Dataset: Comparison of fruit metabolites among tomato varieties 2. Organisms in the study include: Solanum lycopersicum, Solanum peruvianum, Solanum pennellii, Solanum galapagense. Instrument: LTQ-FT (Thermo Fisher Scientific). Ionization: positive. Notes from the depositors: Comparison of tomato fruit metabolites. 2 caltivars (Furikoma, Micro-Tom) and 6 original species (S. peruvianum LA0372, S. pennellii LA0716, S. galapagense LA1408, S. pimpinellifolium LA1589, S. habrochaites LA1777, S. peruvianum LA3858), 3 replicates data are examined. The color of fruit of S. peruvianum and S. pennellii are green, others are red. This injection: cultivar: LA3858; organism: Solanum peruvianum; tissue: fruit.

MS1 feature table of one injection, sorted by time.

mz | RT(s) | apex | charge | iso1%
381.036 | 2924 | 2.8e4 | - | -
539.611 | 2924 | 1.2e4 | - | -
609.291 | 2925 | 4.0e4 | - | -
309.998 | 2925 | 2.7e4 | - | -
783.574 | 2925 | 1.3e4 | - | -
610.215 | 2925 | 6.5e3 | - | -
553.262 | 2927 | 1.2e4 | - | -
1139.614 | 2927 | 1.1e4 | - | -
308.001 | 2929 | 2.7e4 | - | -
266.233 | 2929 | 1.8e4 | - | -
744.554 | 2929 | 9.2e3 | - | -
380.042 | 2929 | 8.6e3 | - | -
759.551 | 2929 | 5.7e3 | - | -
325.274 | 2931 | 1.8e4 | - | -
526.432 | 2931 | 1.0e4 | - | -
1101.658 | 2931 | 9.4e3 | - | -
1125.647 | 2931 | 7.9e3 | - | -
384.311 | 2932 | 2.0e4 | - | -
367.285 | 2934 | 2.9e4 | - | -
389.266 | 2934 | 1.9e4 | - | -
367.286 | 2936 | 3.3e4 | - | -
975.559 | 2936 | 2.8e4 | 1 | 67
818.916 | 2936 | 1.0e4 | - | -
309.998 | 2939 | 2.4e4 | - | -
726.480 | 2939 | 1.7e4 | - | -
359.751 | 2939 | 1.1e4 | - | -
738.524 | 2939 | 1.0e4 | - | -
810.382 | 2939 | 9.8e3 | - | -
1254.538 | 2941 | 1.3e4 | - | -
258.659 | 2943 | 1.7e4 | - | -
377.042 | 2946 | 9.0e4 | 1 | 39
308.001 | 2946 | 2.5e4 | - | -
740.515 | 2946 | 1.3e4 | - | -
1255.534 | 2946 | 9.3e3 | - | -
540.621 | 2946 | 6.5e3 | - | -
266.233 | 2948 | 1.7e4 | - | -
1126.690 | 2948 | 1.1e4 | - | -
249.206 | 2950 | 1.8e4 | - | -
698.487 | 2952 | 1.0e4 | - | -
380.042 | 2952 | 8.9e3 | - | -
